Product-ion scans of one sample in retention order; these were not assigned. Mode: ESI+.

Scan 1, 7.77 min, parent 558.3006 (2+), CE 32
84.044 (10), 86.096 (26), 87.055 (13), 101.071 (12), 110.071 (8), 133.061 (100), 185.165 (13), 187.071 (29), 204.098 (45), 213.160 (8), 231.098 (9), 360.138 (6), 700.345 (6), 813.433 (8)

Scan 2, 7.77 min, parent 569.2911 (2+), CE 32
84.045 (28), 86.096 (95), 101.071 (36), 110.072 (24), 133.061 (35), 185.165 (100), 213.160 (39), 454.212 (28), 463.222 (15), 797.366 (42), 907.426 (13), 908.401 (30), 925.423 (49), 926.420 (15)

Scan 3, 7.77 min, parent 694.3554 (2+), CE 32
110.071 (10), 129.102 (27), 136.076 (27), 208.108 (5), 226.119 (5), 233.092 (5), 249.098 (4), 266.125 (4), 571.791 (6), 628.811 (5), 685.356 (4), 685.847 (14), 686.339 (6), 694.359 (100)

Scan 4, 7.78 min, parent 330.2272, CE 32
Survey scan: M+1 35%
85.028 (50), 141.127 (15), 169.123 (24), 330.230 (100)

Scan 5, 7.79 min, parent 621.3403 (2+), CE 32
102.055 (7), 129.102 (75), 130.050 (9), 147.077 (12), 186.124 (12), 197.129 (7), 234.108 (12), 240.134 (15), 419.224 (7), 548.274 (6), 577.335 (5), 595.345 (7), 621.341 (100), 647.335 (6)

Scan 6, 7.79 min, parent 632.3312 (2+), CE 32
102.055 (4), 110.071 (3), 129.102 (21), 130.050 (4), 147.076 (4), 197.129 (5), 240.134 (6), 441.207 (4), 570.252 (3), 595.345 (2), 623.826 (4), 632.332 (100), 669.319 (6), 782.405 (7)

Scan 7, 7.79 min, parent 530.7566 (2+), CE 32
84.044 (29), 86.097 (41), 141.066 (50), 183.077 (43), 188.071 (75), 200.103 (59), 205.097 (46), 228.098 (100), 521.754 (46), 522.246 (70), 530.757 (31), 603.325 (75), 732.370 (42), 833.415 (87)

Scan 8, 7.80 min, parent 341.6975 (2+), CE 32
70.065 (100), 86.096 (17), 112.088 (11), 115.087 (11), 116.071 (20), 183.115 (13), 203.103 (27), 302.780 (10), 332.694 (11), 333.188 (9), 367.209 (32), 452.292 (24), 480.289 (38), 481.306 (10)

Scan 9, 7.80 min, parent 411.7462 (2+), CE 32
74.060 (68), 84.044 (35), 86.096 (41), 132.102 (32), 140.071 (24), 193.036 (81), 203.103 (51), 231.098 (27), 294.170 (31), 295.175 (76), 393.230 (100), 394.250 (43), 411.744 (24), 592.398 (59)

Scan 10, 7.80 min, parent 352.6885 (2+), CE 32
70.065 (24), 86.096 (34), 91.038 (25), 112.086 (43), 183.113 (58), 302.790 (33), 337.668 (25), 350.178 (24), 352.684 (100), 367.206 (35), 513.454 (23), 682.384 (84), 683.393 (30), 705.505 (26)

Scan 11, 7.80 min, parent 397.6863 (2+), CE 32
81.070 (19), 84.044 (10), 86.096 (31), 120.080 (11), 151.099 (10), 200.659 (8), 216.758 (9), 221.824 (10), 280.191 (40), 281.195 (100), 379.271 (15)

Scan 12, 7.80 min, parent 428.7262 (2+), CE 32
72.080 (26), 84.045 (100), 84.081 (57), 86.096 (48), 101.071 (23), 102.055 (29), 129.067 (28), 129.102 (52), 130.050 (23), 197.128 (39), 406.870 (19), 422.206 (33), 422.539 (20), 524.773 (25)

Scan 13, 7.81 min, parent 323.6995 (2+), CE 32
156.593 (16), 175.118 (21), 190.873 (25), 202.873 (11), 206.868 (12), 208.882 (46), 218.868 (29), 258.863 (19), 276.865 (13), 308.932 (35), 312.179 (14), 314.693 (100), 315.201 (21), 323.697 (26)

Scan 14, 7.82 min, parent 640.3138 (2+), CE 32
110.072 (11), 120.081 (11), 129.102 (14), 136.076 (7), 233.165 (4), 463.730 (4), 523.763 (10), 543.269 (4), 576.287 (6), 631.309 (6), 631.808 (11), 632.302 (6), 640.315 (100), 766.051 (4)

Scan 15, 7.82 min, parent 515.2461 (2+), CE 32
72.081 (100), 84.045 (13), 86.096 (22), 187.107 (13), 187.145 (14), 212.140 (22), 239.101 (17), 239.151 (14), 256.129 (43), 284.125 (21), 532.273 (71), 647.300 (51), 746.370 (61), 747.376 (17)

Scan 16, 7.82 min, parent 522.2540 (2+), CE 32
183.114 (16), 201.124 (22), 211.109 (17), 212.140 (34), 229.118 (18), 239.103 (24), 240.136 (24), 256.128 (52), 284.124 (32), 433.199 (16), 532.275 (49), 661.316 (84), 760.385 (100), 761.384 (35)

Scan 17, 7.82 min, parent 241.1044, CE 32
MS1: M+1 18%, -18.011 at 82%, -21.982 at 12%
105.034 (9), 181.048 (3), 183.913 (38), 184.053 (4), 201.924 (12), 203.939 (4), 210.990 (5), 211.030 (6), 223.164 (4), 226.958 (4), 227.020 (19), 227.941 (11), 228.999 (20), 241.106 (100)

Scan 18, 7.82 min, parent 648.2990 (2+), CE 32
101.071 (21), 102.055 (17), 110.071 (78), 120.081 (43), 129.102 (100), 136.076 (34), 201.124 (13), 233.163 (15), 462.296 (26), 587.782 (15), 596.786 (55), 597.281 (28), 639.310 (29), 645.140 (17)

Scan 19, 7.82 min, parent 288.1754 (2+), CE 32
87.056 (37), 99.044 (25), 209.133 (22), 217.646 (47), 226.647 (100), 227.150 (32), 230.137 (22), 240.646 (22), 241.146 (16), 249.652 (74), 302.757 (21), 302.822 (16), 461.300 (31), 462.296 (16)

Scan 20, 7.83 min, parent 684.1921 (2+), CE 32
101.070 (2), 110.071 (15), 120.080 (4), 129.101 (3), 136.075 (4), 183.112 (2), 195.085 (2), 201.121 (2), 653.342 (2), 684.182 (100), 1327.361 (3), 1328.401 (2), 1345.355 (20), 1346.360 (12)

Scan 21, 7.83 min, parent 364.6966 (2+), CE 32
107.086 (13), 110.071 (100), 136.076 (65), 167.094 (13), 178.061 (13), 182.083 (15), 195.087 (40), 299.202 (15), 337.682 (35), 346.686 (21), 347.182 (19), 376.163 (32), 465.288 (14), 617.334 (24)

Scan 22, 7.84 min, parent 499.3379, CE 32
72.081 (58), 84.044 (26), 84.080 (67), 86.096 (30), 110.071 (61), 129.102 (53), 130.087 (36), 147.113 (41), 201.124 (25), 481.335 (100), 499.333 (67)

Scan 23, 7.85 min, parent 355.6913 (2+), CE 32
86.097 (57), 107.086 (18), 110.072 (97), 119.086 (19), 134.118 (25), 136.076 (100), 165.091 (25), 195.088 (50), 299.204 (21), 323.681 (22), 337.679 (32), 376.163 (40), 408.264 (24), 617.321 (22)

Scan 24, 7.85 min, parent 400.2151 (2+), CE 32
75.258 (25), 84.045 (33), 100.078 (30), 110.072 (100), 136.076 (58), 188.115 (35), 208.180 (30), 221.102 (60), 249.101 (39), 373.195 (37), 382.209 (84), 430.171 (55)

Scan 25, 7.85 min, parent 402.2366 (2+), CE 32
84.044 (4), 84.081 (52), 110.072 (15), 129.102 (27), 130.086 (10), 147.113 (7), 195.088 (6), 299.201 (4), 393.227 (5), 402.237 (100), 426.277 (12), 444.285 (20), 511.288 (7), 529.302 (6)

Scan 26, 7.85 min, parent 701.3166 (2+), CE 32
101.071 (24), 110.071 (100), 129.102 (25), 132.102 (22), 201.124 (61), 611.847 (20), 809.446 (27), 809.785 (27), 852.129 (69), 852.469 (96), 852.805 (50), 853.140 (20), 890.162 (25), 963.375 (21)

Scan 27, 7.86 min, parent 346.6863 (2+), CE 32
85.028 (97), 95.085 (22), 110.072 (100), 121.102 (22), 136.076 (77), 139.112 (57), 167.093 (23), 185.118 (31), 195.088 (36), 197.083 (38), 203.129 (70), 277.041 (23), 287.150 (31), 617.330 (29)

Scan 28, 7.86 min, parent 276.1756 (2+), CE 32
72.937 (41), 84.081 (66), 130.066 (99), 190.873 (48), 197.080 (49), 208.885 (65), 214.649 (100), 216.325 (40), 218.871 (49), 236.879 (49), 237.650 (53), 244.039 (72), 246.658 (39), 266.677 (38)

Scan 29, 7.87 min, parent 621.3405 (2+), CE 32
86.096 (100), 101.071 (14), 102.055 (22), 110.071 (86), 120.081 (54), 129.102 (79), 136.076 (40), 195.086 (24), 608.782 (16), 609.292 (18), 621.335 (92), 714.334 (14), 763.869 (16), 820.404 (16)

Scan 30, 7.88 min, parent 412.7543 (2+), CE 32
74.060 (21), 84.044 (10), 86.096 (12), 102.055 (6), 103.052 (7), 103.066 (6), 203.103 (15), 301.140 (16), 394.228 (100), 395.230 (10), 412.750 (9), 594.411 (22), 595.415 (6), 723.451 (7)

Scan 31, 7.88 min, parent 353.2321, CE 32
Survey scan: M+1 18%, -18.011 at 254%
81.070 (42), 93.070 (33), 105.070 (37), 107.086 (29), 127.075 (25), 131.087 (28), 145.102 (31), 157.102 (27), 159.117 (30), 171.117 (44), 299.201 (100), 317.212 (75), 335.222 (93), 353.237 (50)

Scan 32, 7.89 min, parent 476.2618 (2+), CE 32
84.044 (7), 86.097 (27), 101.071 (17), 120.081 (8), 128.107 (7), 129.102 (9), 173.129 (100), 174.132 (5), 201.123 (17), 207.113 (12), 235.107 (5), 363.166 (9), 751.401 (31), 752.401 (10)

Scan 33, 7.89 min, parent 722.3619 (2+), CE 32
110.072 (17), 120.081 (33), 129.102 (100), 136.076 (21), 201.123 (19), 216.135 (17), 226.120 (7), 229.118 (10), 331.161 (11), 717.879 (7), 722.362 (48), 743.888 (7), 815.067 (7), 891.102 (10)

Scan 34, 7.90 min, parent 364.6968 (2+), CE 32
91.291 (18), 138.052 (19), 336.932 (19), 347.182 (100)

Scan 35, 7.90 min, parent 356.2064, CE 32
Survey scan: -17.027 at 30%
86.096 (22), 99.083 (4), 110.072 (10), 119.086 (4), 134.119 (16), 165.090 (8), 167.035 (5), 304.179 (6), 356.208 (100)

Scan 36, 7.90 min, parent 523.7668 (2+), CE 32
84.045 (42), 86.096 (52), 87.056 (23), 110.072 (35), 118.087 (38), 159.092 (100), 171.078 (29), 188.103 (57), 216.100 (32), 514.761 (40), 515.263 (61), 702.393 (32), 831.442 (64), 832.437 (28)

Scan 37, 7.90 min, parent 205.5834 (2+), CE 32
84.044 (21), 102.948 (10), 127.956 (40), 131.049 (100), 141.936 (12), 144.959 (13), 145.967 (62), 159.946 (35), 163.977 (23), 172.987 (11), 173.961 (11), 177.957 (73), 190.996 (47), 191.972 (94)

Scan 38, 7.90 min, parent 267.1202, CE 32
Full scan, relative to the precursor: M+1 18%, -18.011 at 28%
81.070 (8), 84.959 (5), 120.081 (9), 193.085 (20), 249.107 (6), 267.118 (100)

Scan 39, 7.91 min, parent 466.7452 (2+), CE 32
72.081 (51), 74.060 (64), 84.045 (32), 118.086 (54), 130.066 (25), 140.070 (32), 159.093 (86), 203.103 (100), 231.098 (54), 287.139 (29), 351.190 (27), 394.209 (42), 629.324 (25), 702.394 (72)

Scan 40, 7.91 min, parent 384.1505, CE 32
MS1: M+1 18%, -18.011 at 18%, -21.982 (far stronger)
94.093 (1), 96.032 (2), 110.071 (2), 112.129 (1), 120.081 (2), 160.005 (3), 160.035 (42), 259.105 (2), 269.085 (2), 287.102 (3), 302.777 (2), 356.159 (2), 366.151 (2), 384.150 (100)

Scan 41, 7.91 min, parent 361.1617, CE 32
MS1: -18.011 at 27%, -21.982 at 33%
97.000 (5), 138.053 (17), 265.117 (14), 302.803 (6), 343.154 (9), 345.926 (4), 361.162 (100)

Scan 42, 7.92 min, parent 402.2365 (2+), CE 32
84.044 (5), 84.081 (48), 110.072 (15), 129.102 (27), 130.086 (9), 147.113 (10), 195.088 (5), 317.212 (5), 393.227 (6), 402.236 (100), 426.274 (13), 444.287 (18), 511.297 (6), 529.305 (6)

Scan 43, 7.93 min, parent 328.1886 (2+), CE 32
85.518 (36), 98.983 (36), 110.071 (100), 120.082 (90), 155.727 (39), 156.077 (85), 249.099 (88), 267.109 (71), 371.156 (79), 503.424 (42)

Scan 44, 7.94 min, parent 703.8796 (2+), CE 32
110.072 (19), 129.102 (27), 136.076 (100), 231.097 (14), 235.144 (92), 242.149 (17), 261.156 (13), 263.139 (54), 332.192 (26), 572.813 (16), 703.882 (23), 903.480 (30), 1031.523 (15), 1144.629 (26)

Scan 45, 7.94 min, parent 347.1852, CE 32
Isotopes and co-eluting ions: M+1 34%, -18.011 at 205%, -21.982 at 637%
84.081 (47), 302.766 (48), 329.173 (100), 347.184 (100)

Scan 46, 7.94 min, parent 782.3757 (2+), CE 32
110.071 (85), 120.081 (24), 127.087 (8), 129.102 (31), 136.076 (17), 167.091 (10), 195.087 (26), 767.372 (11), 771.361 (11), 771.620 (12), 771.871 (11), 778.371 (9), 778.627 (9), 782.375 (100)

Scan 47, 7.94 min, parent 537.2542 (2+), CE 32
84.044 (22), 84.081 (34), 86.097 (50), 110.072 (57), 120.081 (100), 129.103 (29), 130.049 (16), 136.076 (22), 195.090 (16), 267.131 (16), 519.270 (24), 528.266 (23), 533.267 (18), 597.236 (36)

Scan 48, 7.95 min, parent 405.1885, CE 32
86.097 (11), 184.900 (4), 225.096 (10), 240.102 (5), 327.132 (24), 383.674 (21), 405.189 (100)

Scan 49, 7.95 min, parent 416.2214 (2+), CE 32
70.065 (16), 72.081 (74), 84.045 (17), 86.096 (17), 112.087 (18), 118.086 (67), 130.066 (27), 159.092 (100), 187.086 (20), 334.679 (43), 397.183 (36), 482.274 (19), 510.268 (31), 696.348 (23)

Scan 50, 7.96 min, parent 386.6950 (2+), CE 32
84.045 (100), 86.097 (83), 101.071 (39), 129.066 (17), 132.102 (46), 169.134 (14), 197.129 (52), 213.123 (12), 241.118 (23), 243.131 (30), 254.150 (15), 257.120 (15), 298.140 (27), 367.163 (13)

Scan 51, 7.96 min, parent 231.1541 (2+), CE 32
84.081 (23), 84.960 (14), 105.034 (100), 170.915 (8), 174.901 (11), 183.912 (14), 185.006 (9), 199.026 (17), 203.016 (18), 213.142 (22), 216.921 (9), 217.042 (60), 222.149 (28), 222.650 (10)

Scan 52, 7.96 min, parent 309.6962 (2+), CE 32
84.081 (41), 110.071 (100), 129.102 (18), 147.113 (17), 190.873 (25), 208.885 (42), 218.868 (52), 262.894 (56), 263.901 (22), 284.176 (17), 299.201 (17), 300.690 (72), 301.192 (28), 309.694 (52)

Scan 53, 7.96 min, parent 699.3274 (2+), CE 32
101.071 (23), 110.072 (100), 120.081 (38), 132.102 (18), 201.124 (39), 213.098 (33), 233.165 (24), 677.333 (75), 677.831 (49), 808.435 (21), 851.116 (43), 851.458 (42), 851.797 (24), 917.452 (23)

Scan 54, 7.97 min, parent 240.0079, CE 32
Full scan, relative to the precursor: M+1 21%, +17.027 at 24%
55.935 (11), 72.937 (3), 81.034 (2), 94.041 (4), 105.034 (100), 120.081 (3), 165.971 (5), 181.916 (4), 193.977 (4), 198.015 (2), 211.988 (6), 225.944 (3), 225.993 (21), 226.046 (5)

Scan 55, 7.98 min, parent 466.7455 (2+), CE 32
84.045 (14), 86.096 (21), 110.012 (15), 110.072 (30), 130.607 (14), 304.198 (18), 350.193 (100), 351.192 (14), 352.054 (14), 448.269 (18), 505.928 (17)

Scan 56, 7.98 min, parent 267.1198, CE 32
120.081 (24), 197.081 (23), 267.117 (100)

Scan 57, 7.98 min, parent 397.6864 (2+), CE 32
84.045 (17), 86.097 (100), 132.103 (14), 156.102 (19), 197.129 (10), 319.148 (13), 367.180 (13), 374.683 (12), 375.692 (20), 441.176 (11), 463.224 (11), 554.256 (13), 619.289 (10), 637.297 (11)

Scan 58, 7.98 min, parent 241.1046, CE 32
105.034 (47), 106.037 (3), 168.061 (1), 183.912 (9), 194.974 (4), 201.923 (3), 208.989 (10), 210.988 (1), 211.029 (1), 212.985 (6), 226.995 (13), 227.938 (3), 228.999 (4), 241.105 (100)

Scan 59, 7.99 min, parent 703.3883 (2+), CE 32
101.071 (8), 110.072 (31), 120.081 (38), 129.102 (33), 136.077 (7), 147.077 (8), 165.103 (16), 201.124 (11), 234.111 (7), 259.110 (6), 276.135 (21), 703.388 (100), 856.458 (8), 856.795 (7)

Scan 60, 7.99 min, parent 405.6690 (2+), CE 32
84.045 (7), 86.097 (24), 120.081 (12), 225.096 (13), 231.095 (9), 240.101 (26), 304.133 (9), 304.624 (30), 318.619 (16), 327.132 (100), 327.634 (12), 374.677 (7), 383.675 (91), 384.171 (28)

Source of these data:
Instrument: Thermo Q Exactive HF-X Orbitrap
Study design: Pilot study testing the feasibility of untargeted metabolomics on human seminal plasma from a cohort on environmental effects on sperm and development. Samples are grouped by semen quality and live birth outcome, alongside NIST plasma reference material and pooled QC samples.
This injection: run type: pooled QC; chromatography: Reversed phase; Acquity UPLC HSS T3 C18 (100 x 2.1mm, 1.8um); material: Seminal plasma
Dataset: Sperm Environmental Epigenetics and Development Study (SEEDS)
